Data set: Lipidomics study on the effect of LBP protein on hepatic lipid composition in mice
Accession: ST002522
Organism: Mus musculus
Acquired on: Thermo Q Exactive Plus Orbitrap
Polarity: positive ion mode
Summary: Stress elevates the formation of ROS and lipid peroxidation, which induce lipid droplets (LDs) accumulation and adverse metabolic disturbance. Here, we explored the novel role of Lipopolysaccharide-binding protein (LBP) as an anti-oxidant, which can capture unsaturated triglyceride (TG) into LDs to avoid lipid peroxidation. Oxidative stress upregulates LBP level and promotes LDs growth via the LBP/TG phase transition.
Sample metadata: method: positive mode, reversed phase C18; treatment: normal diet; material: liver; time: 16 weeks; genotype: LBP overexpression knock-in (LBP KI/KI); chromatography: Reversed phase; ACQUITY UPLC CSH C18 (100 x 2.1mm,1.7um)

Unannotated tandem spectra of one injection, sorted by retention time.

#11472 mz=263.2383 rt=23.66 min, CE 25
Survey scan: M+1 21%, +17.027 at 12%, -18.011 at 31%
• 263.237:100.0%
• 245.227:64.3%
• 245.195:6.1%
• 245.190:5.6%
• 245.154:6.9%
• 203.110:5.1%
• 189.165:8.4%
• 175.149:12.2%
• 165.164:7.6%
• 164.922:10.5%
• 163.149:10.2%
• 161.133:9.8%
• 160.116:4.4%
• 149.134:10.3%
• 147.118:15.1%
• 144.874:5.2%
• 137.134:7.3%
• 135.118:12.5%
• 133.102:13.7%
• 123.118:13.2%
• 121.102:14.6%
• 119.087:5.9%
• 110.921:4.5%
• 109.102:25.0%
• 107.086:8.6%
• 105.071:7.9%
• 99.081:4.7%
• 95.086:28.0%
• 93.071:6.1%
• 85.066:6.4%
• 83.086:7.3%
• 81.071:19.7%

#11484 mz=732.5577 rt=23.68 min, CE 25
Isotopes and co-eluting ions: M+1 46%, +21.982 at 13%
• 524.498:100.0%
• 457.487:93.8%
• 355.891:84.9%
• 334.346:81.2%
• 237.213:82.8%
• 123.072:89.5%
• 98.021:83.9%

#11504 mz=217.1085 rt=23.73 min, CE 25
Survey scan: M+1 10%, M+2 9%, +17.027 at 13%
• 217.107:100.0%
• 199.097:6.6%
• 173.082:48.7%
• 161.133:3.4%
• 161.081:5.7%
• 159.118:2.9%
• 155.071:47.1%
• 153.092:4.2%
• 147.117:3.0%
• 143.071:25.9%
• 135.117:4.1%
• 133.102:6.5%
• 129.055:8.0%
• 127.076:3.1%
• 125.060:5.6%
• 121.102:5.6%
• 119.086:5.2%
• 115.076:3.9%
• 113.124:2.7%
• 111.045:24.1%
• 109.102:3.1%
• 107.087:3.1%
• 101.061:5.1%
• 97.066:5.0%
• 89.060:2.9%
• 83.086:2.8%
• 83.050:4.2%
• 81.071:3.0%
• 80.949:7.2%
• 79.055:4.2%

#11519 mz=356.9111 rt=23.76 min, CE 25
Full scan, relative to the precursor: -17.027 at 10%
• 288.923:39.1%
• 244.902:13.7%
• 229.949:7.8%
• 229.926:8.9%
• 220.936:100.0%
• 110.919:7.4%
• 90.978:60.9%

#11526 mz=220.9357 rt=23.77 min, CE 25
• 203.181:1.4%
• 203.109:1.9%
• 168.011:1.3%
• 133.102:1.7%
• 121.102:1.3%
• 93.071:1.9%
• 90.978:100.0%
• 81.071:1.3%

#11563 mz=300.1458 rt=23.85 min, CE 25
• 300.146:100.0%
• 264.243:3.0%
• 246.232:3.2%
• 234.962:4.0%
• 216.951:4.2%
• 133.087:2.5%
• 81.071:2.6%

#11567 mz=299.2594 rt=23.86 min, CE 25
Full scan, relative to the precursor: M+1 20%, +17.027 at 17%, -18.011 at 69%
• 299.258:52.9%
• 281.248:23.4%
• 263.238:62.0%
• 257.176:34.5%
• 253.253:20.6%
• 248.941:14.7%
• 245.228:66.7%
• 235.242:21.3%
• 193.160:16.3%
• 179.144:17.8%
• 175.149:34.7%
• 165.128:21.3%
• 164.921:15.2%
• 163.149:20.8%
• 161.133:30.0%
• 155.144:26.0%
• 151.112:15.5%
• 149.133:22.4%
• 147.118:17.9%
• 141.128:44.2%
• 137.133:27.2%
• 135.118:29.1%
• 133.102:29.0%
• 127.112:14.0%
• 125.096:15.0%
• 123.118:42.9%
• 121.102:22.7%
• 119.086:20.1%
• 111.118:56.1%
• 109.102:55.6%
• 107.087:16.6%
• 97.102:100.0%
• 95.086:84.3%
• 93.071:14.7%
• 83.087:85.4%
• 81.071:62.8%

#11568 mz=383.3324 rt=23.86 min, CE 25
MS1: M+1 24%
• 383.332:100.0%
• 365.322:1.6%
• 342.258:1.0%
• 218.007:1.0%
• 164.922:1.1%
• 144.877:0.9%
• 142.976:0.9%
• 123.117:1.0%
• 116.923:1.0%
• 106.927:0.9%
• 81.071:2.8%

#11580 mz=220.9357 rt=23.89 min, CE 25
• 203.180:1.9%
• 203.108:1.4%
• 187.024:1.2%
• 179.904:1.5%
• 175.148:1.4%
• 161.134:1.4%
• 119.085:1.4%
• 97.008:1.2%
• 95.087:1.8%
• 90.978:100.0%

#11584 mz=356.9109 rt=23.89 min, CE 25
• 319.883:7.6%
• 293.084:8.7%
• 288.922:40.4%
• 261.739:8.2%
• 247.882:11.4%
• 228.040:16.3%
• 226.893:8.6%
• 220.935:100.0%
• 95.087:9.4%
• 90.977:74.9%

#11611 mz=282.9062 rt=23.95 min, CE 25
• 265.217:33.2%
• 265.181:77.6%
• 250.939:86.9%
• 247.170:57.3%
• 232.930:100.0%
• 223.206:26.0%
• 219.175:26.7%
• 151.113:30.3%
• 149.133:38.8%
• 133.087:34.1%
• 121.102:35.7%
• 112.104:40.8%
• 109.102:62.5%
• 107.086:34.3%
• 97.102:42.4%
• 95.086:60.7%
• 91.055:26.9%
• 89.061:81.9%
• 83.087:35.2%
• 81.071:62.2%

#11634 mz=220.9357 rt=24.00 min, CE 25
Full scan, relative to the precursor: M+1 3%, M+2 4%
• 206.129:1.1%
• 203.180:1.7%
• 203.107:1.4%
• 192.007:1.1%
• 179.904:1.2%
• 175.150:1.1%
• 175.112:2.0%
• 168.993:1.3%
• 161.132:1.3%
• 133.102:1.3%
• 121.102:1.2%
• 95.086:1.9%
• 90.978:100.0%
